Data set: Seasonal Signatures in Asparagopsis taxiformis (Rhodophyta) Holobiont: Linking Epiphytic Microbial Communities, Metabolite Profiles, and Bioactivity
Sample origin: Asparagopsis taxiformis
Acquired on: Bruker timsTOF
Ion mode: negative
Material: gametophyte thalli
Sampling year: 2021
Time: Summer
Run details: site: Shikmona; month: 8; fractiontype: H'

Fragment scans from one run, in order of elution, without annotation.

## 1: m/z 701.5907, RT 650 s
312.2904:2 641.5716:100 642.5747:48 643.5740:12

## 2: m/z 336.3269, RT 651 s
336.3285:100

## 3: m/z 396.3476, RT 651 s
395.3904:100

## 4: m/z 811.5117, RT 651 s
126.9050:32 171.1024:14 255.1274:16 255.2314:25 275.1999:21 276.2068:19 281.2453:23 469.7936:16 517.3242:13 811.5110:100

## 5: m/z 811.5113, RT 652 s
126.9038:33 255.2322:39 275.2024:20 276.2041:10 281.2487:36 491.3220:12 811.5099:100

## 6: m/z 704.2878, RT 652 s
312.2902:10 313.2923:2 641.5734:18 642.5214:2 642.5737:100 643.5727:48 644.5754:10 645.5766:2 702.5457:2

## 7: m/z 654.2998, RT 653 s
115.0175:4 118.9922:3 145.0271:17 156.1491:2 162.9831:11 168.9883:3 171.0073:6 189.0178:22 190.0228:3 212.9755:2 311.2187:2 312.2896:100 313.2953:14 314.2834:4 341.0015:2 356.3067:2 359.0132:4 484.3040:41 485.3061:10 486.3063:3 617.4808:2

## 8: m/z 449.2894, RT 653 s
126.9051:6 147.0744:6 363.1835:100 364.1860:35 365.1941:8 433.2615:58 434.2655:22 435.2556:13

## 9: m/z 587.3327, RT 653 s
112.9852:49 255.2341:28 533.3514:100 534.3493:24 535.3571:17

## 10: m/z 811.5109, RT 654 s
255.2336:32 275.2020:12 281.2463:9 750.5134:5 811.5112:100

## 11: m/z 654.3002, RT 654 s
112.9860:4 115.0175:4 125.0210:2 145.0275:9 162.9814:6 170.0224:2 171.0068:5 172.0074:2 189.0189:16 312.2911:100 313.2943:15 314.2968:3 352.2853:2 484.3074:32 485.3071:14 486.3091:2 490.0150:2

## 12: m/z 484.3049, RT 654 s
312.2918:100

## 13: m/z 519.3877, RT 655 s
182.8516:4 219.0886:7 473.3846:100 474.3887:38 475.3826:10

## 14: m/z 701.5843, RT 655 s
312.2913:3 641.5724:100 642.5742:52 643.5718:13

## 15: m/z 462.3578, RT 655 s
112.0396:64 166.0489:70 184.0615:100 462.3595:64

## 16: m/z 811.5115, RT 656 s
126.9047:16 255.2335:19 275.2017:13 276.2068:7 281.2361:11 281.2478:14 491.3224:9 511.2973:7 811.5141:100

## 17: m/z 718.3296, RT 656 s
312.2906:100 313.2935:18

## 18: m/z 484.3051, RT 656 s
218.1504:100

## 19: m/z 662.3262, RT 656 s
363.1855:46 364.1890:18 531.3728:52 532.3724:23 601.4506:58 602.4518:12 617.4814:100 618.4775:19

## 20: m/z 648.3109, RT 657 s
115.0387:100

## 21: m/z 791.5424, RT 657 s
255.2340:14 281.2509:6 460.2633:6 737.4038:10 791.5423:100

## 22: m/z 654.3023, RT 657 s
118.9901:7 145.0271:7 162.9841:4 171.0084:7 189.0182:23 312.2906:100 313.0713:7 313.2928:19 341.0058:4 352.2839:5 484.3054:28 485.3088:11

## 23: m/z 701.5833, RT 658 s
641.5718:100 642.5739:44 643.5762:9

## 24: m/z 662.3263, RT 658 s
187.1312:11 331.2843:16 363.1832:37 531.3746:46 550.9782:11 601.4453:45 602.4515:16 607.6769:11 617.4824:100 618.4863:45

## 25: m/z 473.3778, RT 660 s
219.0885:16 220.0901:6 312.2927:4 387.2735:5 387.2838:4 457.3494:8 473.3830:100

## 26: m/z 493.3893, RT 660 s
363.1841:100 433.2591:52

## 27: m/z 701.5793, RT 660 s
641.5712:100 642.5742:42 643.5729:12

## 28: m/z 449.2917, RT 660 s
363.1849:100 364.1882:29 433.2617:76 434.2615:17 435.2576:5 435.2703:8

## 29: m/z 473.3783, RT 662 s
143.1073:3 219.0876:13 311.2940:9 387.2767:9 457.3520:11 458.3490:4 473.3840:100

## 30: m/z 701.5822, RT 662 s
641.5717:100 642.5742:47 643.5729:11
